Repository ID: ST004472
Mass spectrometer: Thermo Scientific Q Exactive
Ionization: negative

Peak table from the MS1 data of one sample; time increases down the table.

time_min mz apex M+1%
9.14 158.082 4.1e4 -
9.17 322.060 3.9e5 17
9.17 204.064 3.1e5 -
9.17 171.139 2.9e5 -
9.17 218.006 2.0e5 -
9.17 165.007 2.0e5 -
9.17 280.050 1.3e5 -
9.17 248.054 1.2e5 -
9.17 205.867 1.2e5 -
9.17 427.118 1.2e5 -
9.17 385.108 1.0e5 26
9.17 146.989 8.9e4 -
9.17 262.048 7.9e4 -
9.17 105.955 7.1e4 -
9.17 164.040 7.0e4 -
9.17 391.125 6.3e4 -
9.17 378.214 6.0e4 -
9.17 218.828 5.2e4 -
9.17 411.141 5.1e4 -
9.17 327.086 4.9e4 -
9.17 327.181 4.6e4 -
9.17 126.056 4.5e4 -
9.17 124.899 4.4e4 -
9.17 185.118 4.3e4 -
9.17 241.217 4.1e4 -
9.17 157.050 4.0e4 -
9.19 165.142 2.5e5 -
9.19 164.047 1.6e5 -
9.19 123.946 1.1e5 -
9.19 164.095 8.3e4 -
9.19 238.877 5.1e4 -
9.19 213.186 5.1e4 -
9.19 209.949 4.2e4 -
9.19 279.988 4.1e4 -
9.19 147.020 4.0e4 -
9.21 298.016 5.5e4 -
9.24 189.070 3.4e5 9
9.24 72.008 1.1e5 -
9.24 207.077 6.5e4 -
9.24 273.972 5.1e4 -
9.26 95.025 2.4e5 -
9.26 148.906 1.7e5 -
9.26 238.039 1.2e5 -
9.26 286.067 9.6e4 -
9.26 240.075 6.1e4 -
9.26 216.051 5.8e4 -
9.28 124.984 4.4e5 -
9.28 267.094 4.0e5 -
9.28 201.124 1.6e5 -
9.28 204.099 1.0e5 -
9.28 256.006 7.1e4 -
9.28 210.040 6.5e4 -
9.28 190.051 5.5e4 -
9.28 328.077 5.1e4 -
9.28 332.011 4.2e4 -
9.31 105.989 4.1e5 -
9.31 112.985 1.4e5 -
9.31 234.975 7.1e4 -
9.31 164.035 5.4e4 -
9.31 143.991 4.4e4 -
9.33 122.024 5.7e4 -
9.36 88.040 4.4e5 -
9.36 318.028 1.9e5 -
9.36 141.070 7.5e4 -
9.36 140.964 7.0e4 -
9.36 155.027 5.8e4 -
9.36 250.144 5.6e4 -
9.36 193.910 5.2e4 -
9.38 303.081 3.6e5 8
9.38 276.062 3.6e5 10
9.38 300.106 3.1e5 10
9.38 445.199 1.3e5 -
9.38 240.085 9.7e4 -
9.38 388.183 8.2e4 -
9.38 459.195 7.8e4 -
9.38 346.015 7.6e4 -
9.38 221.104 7.2e4 -
9.38 298.043 6.8e4 -
9.38 392.068 6.4e4 -
9.38 236.992 4.5e4 -
9.38 405.164 4.3e4 -
9.38 216.901 4.0e4 -
9.40 135.050 5.3e4 -
9.40 322.088 5.0e4 -
9.40 316.071 4.3e4 -
9.43 281.249 6.3e4 -
9.43 299.006 5.5e4 -
9.43 334.020 5.3e4 -
9.43 282.096 5.1e4 -
9.43 218.999 4.0e4 -
9.45 218.006 2.4e5 -
9.45 260.083 1.5e5 -
9.45 162.056 7.8e4 -
9.45 127.001 7.3e4 -
9.45 122.024 6.7e4 -
9.45 219.007 6.5e4 -
9.45 145.050 4.8e4 -
9.45 235.061 4.2e4 -
9.47 181.073 3.2e5 -
9.50 256.236 1.2e5 -
9.50 242.151 1.1e5 -
9.50 132.982 9.8e4 -
9.50 222.021 9.1e4 -
9.50 171.831 6.7e4 -
9.50 393.134 5.4e4 -
9.50 71.049 4.0e4 -
9.52 317.148 2.2e5 -
9.52 233.064 1.5e5 -
9.52 242.078 1.2e5 -
9.52 295.166 9.5e4 -
9.52 170.082 6.4e4 -
9.52 163.040 6.0e4 -
9.54 322.077 4.3e5 -
9.54 188.045 3.5e5 -
9.54 194.045 2.8e5 -
9.54 167.836 2.6e5 -
9.54 306.049 2.4e5 -
9.54 382.116 1.6e5 -
9.54 95.980 1.3e5 -
9.54 377.122 1.2e5 -
9.54 227.201 1.1e5 -
9.54 244.099 1.1e5 -
9.54 221.154 1.1e5 -
9.54 227.074 9.1e4 -
9.54 171.832 8.7e4 -
9.54 384.115 8.7e4 -
9.54 356.138 6.8e4 -
9.54 311.043 6.7e4 -
9.54 304.052 6.4e4 -
9.54 364.124 6.2e4 -
9.54 379.118 6.1e4 -
9.54 280.948 5.9e4 -
9.54 512.285 5.7e4 -
9.54 128.044 5.7e4 -
9.54 227.086 5.6e4 -
9.57 170.079 3.1e5 -
9.57 219.100 2.9e5 -
9.57 430.223 2.9e5 20
9.57 191.040 2.7e5 -
9.57 113.061 2.2e5 -
9.57 343.172 1.7e5 -
9.57 236.105 1.5e5 -
9.57 228.064 1.4e5 -
9.57 321.080 1.3e5 -
9.57 299.137 1.3e5 -
9.57 214.069 1.1e5 -
9.57 264.032 8.9e4 -
9.57 436.239 6.8e4 -
9.57 414.245 6.6e4 -
9.57 228.038 6.3e4 -
9.57 89.035 5.9e4 -
9.59 317.139 2.6e5 -
9.59 216.830 2.3e5 -
9.59 169.833 1.7e5 -
9.59 190.042 1.6e5 -
9.59 96.977 1.1e5 -
9.59 409.147 1.0e5 -
9.59 227.793 9.6e4 -
9.59 175.001 8.6e4 -
9.59 371.179 7.6e4 -
9.59 166.063 6.5e4 -
9.59 124.004 4.9e4 -
9.61 283.264 2.8e5 23
9.61 289.079 1.5e5 -
9.61 117.928 9.6e4 -
9.61 118.030 8.7e4 -
9.61 219.020 8.5e4 -
9.61 365.166 8.2e4 -
9.61 218.828 6.7e4 -
9.61 129.928 6.4e4 -
9.61 470.214 5.0e4 -
9.64 252.083 1.4e5 -
9.64 215.065 1.0e5 -
9.64 399.142 9.3e4 -
9.64 360.153 8.5e4 -
9.64 233.154 8.3e4 -
9.64 308.044 6.8e4 -
9.64 285.157 5.9e4 -
9.64 335.105 5.7e4 -
9.64 236.879 5.7e4 -
9.64 128.900 5.0e4 -
9.64 273.099 4.8e4 -
9.64 165.055 4.4e4 -
9.64 190.120 4.3e4 -
9.64 130.957 4.0e4 -
9.66 149.944 2.7e5 -
9.66 87.045 2.2e5 -
9.66 173.004 1.8e5 -
9.66 148.906 1.3e5 -
9.66 130.181 7.8e4 -
9.66 441.152 6.9e4 -
9.66 130.067 6.6e4 -
9.66 323.156 5.3e4 -
9.66 304.024 4.6e4 -
9.66 327.181 4.0e4 -
9.68 131.043 2.3e5 -
9.68 221.093 2.3e5 -
9.68 131.138 2.3e5 -
9.68 204.055 1.9e5 -
9.68 356.171 9.4e4 -
9.68 164.005 7.6e4 -
9.68 226.013 5.4e4 -
9.68 130.114 5.0e4 -
9.68 312.037 4.2e4 -
9.71 105.955 7.3e4 -
9.71 158.126 5.9e4 -
9.71 187.107 4.2e4 -
9.71 168.914 4.2e4 -
9.71 159.066 4.0e4 -
9.73 130.106 1.1e5 -
9.73 105.979 5.6e4 -
9.75 123.858 6.7e4 -
9.75 132.044 4.6e4 -
9.78 253.032 3.3e5 -
9.78 218.093 1.0e5 -
9.78 191.034 5.9e4 -
9.78 145.050 5.3e4 -
9.80 158.939 1.2e5 -
9.80 213.015 4.5e4 -
9.82 139.015 9.0e4 -
9.82 190.026 8.9e4 -
9.82 194.955 5.6e4 -
9.82 202.987 5.0e4 -
9.85 141.070 1.0e5 -
9.87 135.971 2.9e5 -
9.87 137.024 8.8e4 -
9.87 189.041 7.0e4 -
9.87 165.019 6.1e4 -
9.87 139.087 5.5e4 -
9.89 154.947 3.2e5 -
9.89 216.902 8.2e4 -
9.89 127.001 6.5e4 -
9.92 196.994 2.5e5 -
9.92 116.972 2.3e5 -
9.92 192.958 1.8e5 -
9.92 235.072 1.5e5 -
9.92 256.995 1.2e5 -
9.92 150.948 1.1e5 -
9.92 232.979 1.1e5 -
9.92 374.992 9.0e4 -
9.92 223.020 6.8e4 -
9.92 174.056 6.6e4 -
9.92 236.992 6.5e4 -
9.92 164.035 4.8e4 -
9.92 250.981 4.5e4 -
9.94 219.077 1.2e5 -
9.94 141.070 1.0e5 -
9.94 217.104 9.7e4 -
9.94 124.984 9.1e4 -
9.94 221.104 7.5e4 -
9.94 118.969 7.4e4 -
9.94 240.964 6.3e4 -
9.94 159.886 4.1e4 -
9.97 95.025 2.2e5 -
9.97 196.025 1.5e5 -
9.97 278.000 5.5e4 -
9.97 174.954 4.9e4 -
9.97 175.995 4.5e4 -
9.99 224.165 4.0e5 -
9.99 109.040 2.9e5 -
9.99 120.016 1.4e5 -
9.99 120.020 8.3e4 -
9.99 122.025 7.8e4 -
9.99 173.957 6.7e4 -
9.99 165.022 5.3e4 -
9.99 84.009 5.0e4 -
9.99 128.045 4.6e4 -
9.99 123.020 4.5e4 -
9.99 124.051 4.3e4 -
10.01 123.048 1.7e5 -
10.01 87.020 1.2e5 -
10.01 136.040 7.2e4 -
10.01 99.009 6.9e4 -
10.01 221.030 6.3e4 -
10.01 110.036 6.0e4 -
10.01 167.071 4.8e4 -
10.04 168.066 3.1e5 -
10.04 151.040 9.5e4 -
10.04 114.019 8.5e4 -
10.04 215.015 7.3e4 -
10.04 446.065 4.9e4 -
10.04 252.108 4.9e4 -
10.04 103.022 4.0e4 -
10.06 116.035 3.5e5 -
10.06 188.046 2.5e5 -
10.06 233.056 2.3e5 -
10.06 169.833 1.6e5 -
10.06 150.056 1.5e5 -
10.06 328.069 1.4e5 -
10.06 441.152 1.2e5 -
10.06 200.023 1.2e5 -
10.06 370.079 1.2e5 -
10.06 314.155 1.1e5 -
10.06 216.901 8.8e4 -
10.06 254.143 7.6e4 -
10.06 192.104 6.9e4 -
10.06 100.004 6.5e4 -
10.06 517.138 6.0e4 -
10.06 308.044 5.8e4 -
10.06 346.035 5.5e4 -
10.06 118.975 4.4e4 -
10.08 285.157 3.0e5 -
10.08 430.223 2.6e5 -
10.08 336.148 2.2e5 -
10.08 382.117 1.2e5 -
10.08 226.801 1.1e5 -
10.08 161.035 9.3e4 -
10.08 274.096 8.4e4 -
10.08 147.031 7.5e4 -
10.08 294.093 7.5e4 -
10.08 138.056 5.5e4 -
10.08 384.115 5.4e4 -
10.08 125.855 4.8e4 -
10.08 345.170 4.6e4 -
10.08 127.039 4.6e4 -
10.11 317.139 3.4e5 17
10.11 343.172 2.8e5 -
10.11 227.075 1.7e5 -
10.11 136.861 1.7e5 -
10.11 414.246 1.2e5 -
10.11 512.225 9.4e4 -
10.11 190.042 9.4e4 -
10.11 124.905 9.2e4 -
10.11 252.083 8.6e4 -
10.11 304.052 8.4e4 -
10.11 126.056 7.2e4 -
10.11 251.111 7.1e4 -
10.11 138.987 7.0e4 -
10.11 354.102 6.8e4 -
10.11 181.035 5.2e4 -
10.11 125.097 5.1e4 -
10.11 169.835 5.0e4 -
10.13 246.066 4.3e5 -
10.13 170.079 2.9e5 -
10.13 204.055 2.9e5 -
10.13 167.836 2.5e5 -
10.13 223.798 2.3e5 -
10.13 221.018 2.0e5 -
10.13 338.164 1.5e5 -
10.13 269.121 1.5e5 -
10.13 227.985 1.3e5 -
10.13 251.114 1.3e5 -
10.13 149.024 1.3e5 -
10.13 74.024 1.2e5 -
10.13 123.858 1.2e5 -
10.13 355.093 1.1e5 -
10.13 377.122 1.1e5 -
10.13 399.142 1.1e5 -
10.13 171.832 1.1e5 -
10.13 299.137 9.9e4 -
10.13 288.085 9.0e4 -
10.13 264.032 8.1e4 -
10.13 157.871 8.0e4 -
10.13 423.286 7.6e4 -
10.13 166.051 7.1e4 -
10.13 131.994 6.9e4 -
10.13 251.161 5.9e4 -
10.15 214.833 3.1e5 -
10.15 148.906 2.6e5 -
10.15 270.119 1.2e5 -
10.15 214.069 1.1e5 -
10.15 138.860 9.9e4 -
10.15 176.981 7.1e4 -
10.15 102.056 6.7e4 -
10.15 180.037 6.3e4 -
10.15 431.226 5.9e4 -
10.15 228.798 5.9e4 -
10.15 352.213 5.5e4 -
10.15 120.987 5.0e4 -
10.17 131.043 3.8e5 -
10.17 212.834 3.7e5 -
10.17 117.019 3.6e5 -
10.17 155.874 2.7e5 -
10.17 224.803 2.5e5 -
10.17 221.800 2.4e5 -
10.17 286.088 2.2e5 -
10.17 306.049 1.8e5 -
10.17 103.956 1.5e5 -
10.17 222.021 1.5e5 -
10.17 228.064 1.4e5 -
10.17 157.872 1.2e5 -
10.17 226.801 1.0e5 -
10.17 216.830 1.0e5 -
10.17 123.946 9.7e4 -
10.17 365.166 8.7e4 -
10.17 169.087 8.7e4 -
10.17 108.937 8.0e4 -
10.17 159.869 5.9e4 -
10.17 312.038 5.9e4 -
10.17 425.175 5.5e4 -
10.17 76.012 4.7e4 -
10.17 159.886 4.4e4 -
10.20 146.045 1.8e5 -
10.20 215.065 1.4e5 -
10.20 225.795 1.3e5 -
10.20 122.025 9.0e4 -
10.20 156.912 7.4e4 -
10.20 150.001 6.7e4 -
10.20 214.083 6.6e4 -
10.20 273.099 6.2e4 -
